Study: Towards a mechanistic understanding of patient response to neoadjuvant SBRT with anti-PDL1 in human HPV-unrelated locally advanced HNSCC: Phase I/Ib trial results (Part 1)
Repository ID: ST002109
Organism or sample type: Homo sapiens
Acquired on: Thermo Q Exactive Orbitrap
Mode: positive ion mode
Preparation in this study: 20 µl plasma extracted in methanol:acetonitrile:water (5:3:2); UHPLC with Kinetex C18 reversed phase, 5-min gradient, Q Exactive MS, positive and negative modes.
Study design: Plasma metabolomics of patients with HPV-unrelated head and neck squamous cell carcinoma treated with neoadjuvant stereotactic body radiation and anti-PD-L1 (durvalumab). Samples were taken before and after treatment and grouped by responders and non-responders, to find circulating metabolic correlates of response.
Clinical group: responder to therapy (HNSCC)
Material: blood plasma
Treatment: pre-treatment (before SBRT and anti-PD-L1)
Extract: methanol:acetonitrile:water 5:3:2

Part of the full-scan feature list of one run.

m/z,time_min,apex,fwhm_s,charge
519.138,0.72,1.1e5,13,-
465.968,0.72,8.6e4,6,-
206.048,0.72,7.4e4,5,-
316.960,0.72,6.9e4,3,-
667.176,0.72,5.1e4,7,-
228.232,0.72,4.6e4,2,-
291.906,0.72,4.5e4,2,-
196.961,0.72,1.9e5,4,-
116.995,0.73,1.3e5,5,-
593.157,0.73,7.4e4,11,-
264.127,0.73,6.1e4,3,-
169.061,0.73,5.2e4,6,-
100.113,0.73,3.6e4,7,-
84.056,0.74,2.1e5,60,-
163.060,0.74,1.6e5,16,-
130.123,0.74,5.4e4,11,-
250.105,0.74,4.6e4,4,-
209.153,0.74,4.5e4,48,-
135.117,0.74,4.4e4,38,-
324.217,0.74,4.3e4,3,-
97.040,0.74,4.2e4,57,-
198.992,0.74,4.1e4,4,-
97.065,0.74,3.8e4,4,-
227.164,0.74,3.8e4,4,-
195.102,0.74,3.7e4,6,-
112.062,0.74,3.5e4,3,-
443.986,0.75,2.1e5,5,-
337.996,0.75,2.1e5,9,-
160.060,0.75,1.9e5,5,-
373.097,0.75,1.8e5,53,-
359.957,0.75,1.8e5,5,-
159.083,0.75,1.4e5,62,-
361.954,0.75,1.2e5,6,-
156.984,0.75,1.0e5,9,-
153.091,0.75,9.8e4,56,-
87.081,0.75,5.6e4,24,-
520.139,0.75,5.2e4,13,-
391.284,0.75,5.0e4,40,-
357.066,0.75,4.6e4,5,-
268.978,0.75,4.3e4,38,-
138.066,0.75,4.3e4,33,-
107.071,0.75,4.2e4,6,-
292.113,0.75,9.0e4,4,-
541.962,0.75,3.2e4,3,-
263.149,0.75,2.8e4,2,-
446.053,0.77,3.9e4,3,-
315.079,0.77,1.8e5,7,-
143.070,0.77,7.8e4,27,-
314.095,0.77,4.4e4,2,-
594.157,0.77,4.2e4,5,-
187.133,0.77,4.0e4,37,-
444.056,0.77,3.5e4,2,-
147.056,0.78,2.5e5,53,-
215.066,0.78,1.6e5,5,-
192.032,0.78,1.5e5,7,-
713.066,0.78,1.3e5,5,-
715.063,0.78,1.1e5,5,-
711.069,0.78,1.1e5,5,-
177.043,0.78,7.8e4,4,-
419.177,0.78,7.0e4,6,-
81.071,0.78,6.5e4,59,-
717.060,0.78,6.3e4,4,-
182.104,0.78,4.8e4,6,-
343.005,0.78,4.4e4,3,-
129.091,0.78,3.6e4,4,-
181.999,0.78,3.3e4,4,-
375.969,0.78,3.2e4,3,-
345.002,0.78,3.1e4,3,-
182.092,0.78,3.0e4,4,-
112.067,0.78,3.8e4,7,-
137.071,0.78,2.9e4,3,-
338.050,0.80,1.2e5,5,-
340.047,0.80,9.7e4,5,-
179.040,0.80,7.6e4,3,-
336.053,0.80,6.5e4,4,-
709.071,0.80,5.9e4,4,-
342.044,0.80,4.2e4,4,-
129.055,0.80,2.4e5,22,-
221.059,0.80,1.0e5,4,-
117.102,0.80,8.2e4,10,-
339.993,0.80,6.2e4,8,-
373.972,0.80,5.4e4,6,-
417.962,0.80,3.6e4,3,-
133.968,0.80,3.4e4,4,-
174.995,0.80,2.9e4,2,-
166.053,0.81,2.3e5,7,-
169.097,0.81,9.7e4,5,-
231.061,0.81,8.2e4,4,-
132.054,0.81,4.1e4,4,-
205.064,0.82,5.7e4,3,-
231.084,0.82,5.7e4,3,-
202.029,0.82,5.4e4,6,-
349.054,0.82,5.0e4,6,-
137.079,0.82,4.6e4,10,-
203.052,0.82,4.5e4,10,-
228.232,0.82,3.4e4,4,-
229.906,0.82,3.4e4,3,-
95.050,0.82,2.9e4,7,-
315.092,0.83,1.6e5,36,-
205.029,0.83,1.1e5,3,-
152.032,0.83,1.0e5,6,-
180.086,0.83,9.7e4,36,-
189.959,0.83,9.5e4,5,-
230.982,0.83,7.8e4,5,-
220.953,0.83,7.6e4,5,-
147.044,0.83,7.3e4,6,-
174.034,0.83,6.4e4,6,-
259.092,0.83,6.0e4,3,-
197.153,0.83,5.7e4,59,-
164.070,0.83,4.6e4,36,-
140.987,0.83,4.5e4,5,-
192.959,0.83,4.1e4,2,-
133.050,0.83,4.1e4,37,-
379.990,0.83,4.0e4,6,-
174.957,0.83,3.9e4,5,-
181.053,0.83,3.8e4,7,-
403.967,0.83,3.5e4,5,-
191.956,0.83,3.4e4,4,-
174.076,0.83,3.4e4,28,-
185.092,0.83,3.3e4,6,-
190.107,0.83,3.2e4,6,-
201.148,0.83,3.2e4,8,-
332.119,0.83,1.6e5,50,-
233.982,0.83,7.1e4,4,-
275.008,0.83,7.1e4,3,-
127.058,0.83,4.1e4,29,-
258.029,0.83,3.8e4,6,-
227.022,0.83,3.1e4,5,-
125.043,0.83,3.1e4,6,-
324.001,0.83,3.0e4,4,-
128.082,0.83,2.9e4,5,-
172.956,0.84,9.9e4,8,-
176.030,0.84,5.6e4,5,-
343.046,0.84,5.2e4,10,-
230.990,0.84,4.6e4,3,-
272.993,0.84,3.7e4,2,-
109.076,0.84,2.7e4,4,-
166.943,0.85,5.1e4,3,-
281.922,0.85,4.8e4,3,-
69.071,0.85,4.0e4,16,-
236.998,0.85,5.7e4,4,-
119.049,0.85,5.0e4,7,-
162.058,0.85,3.5e4,3,-
316.094,0.85,2.9e4,2,-
193.034,0.86,1.7e5,4,-
242.982,0.86,1.7e5,10,-
129.018,0.86,1.3e5,3,-
147.029,0.86,9.5e4,3,-
175.024,0.86,7.5e4,5,-
132.987,0.86,6.9e4,3,-
335.977,0.86,6.2e4,3,-
198.097,0.86,5.3e4,44,-
139.002,0.86,5.0e4,3,-
111.092,0.86,4.4e4,9,-
475.051,0.86,4.1e4,3,-
186.993,0.86,4.0e4,11,-
180.950,0.86,3.9e4,2,-
307.113,0.86,3.4e4,4,-
110.009,0.86,3.1e4,4,-
166.050,0.86,3.1e4,5,-
155.974,0.86,3.1e4,8,-
113.096,0.86,3.1e4,2,-
219.966,0.86,2.9e4,4,-
190.987,0.89,7.1e4,15,-
179.106,0.89,2.9e4,5,-
182.058,0.90,3.6e4,7,-
73.066,0.90,2.9e4,5,-
436.166,0.92,4.3e4,18,-
190.979,0.92,1.5e5,18,-
90.092,0.92,1.4e5,46,-
214.003,0.92,1.4e5,15,-
111.985,0.92,9.9e4,28,-
192.976,0.92,9.4e4,19,-
168.013,0.92,8.9e4,12,-
141.983,0.92,6.4e4,28,-
194.975,0.92,5.6e4,15,-
482.154,0.92,5.2e4,52,-
100.113,0.92,3.9e4,25,-
169.960,0.92,3.6e4,10,-
195.102,0.92,3.3e4,4,-
225.185,0.92,3.3e4,4,-
141.102,0.92,2.9e4,9,-
434.169,0.93,2.3e5,14,-
169.977,0.93,1.6e5,28,-
149.953,0.93,7.9e4,15,-
167.963,0.93,5.6e4,18,-
151.950,0.93,5.1e4,17,-
186.981,0.93,5.0e4,26,-
196.154,0.93,4.6e4,34,-
176.030,0.93,3.6e4,2,-
166.943,0.93,3.5e4,7,-
130.159,0.93,3.3e4,27,-
238.927,0.93,3.2e4,4,-
199.046,0.93,3.1e4,5,-
168.055,0.93,2.9e4,13,-
171.065,0.93,2.8e4,4,-
227.022,0.93,2.7e4,5,-
215.164,0.93,2.6e4,3,-
114.972,0.94,1.2e5,29,-
196.008,0.94,4.7e4,15,-
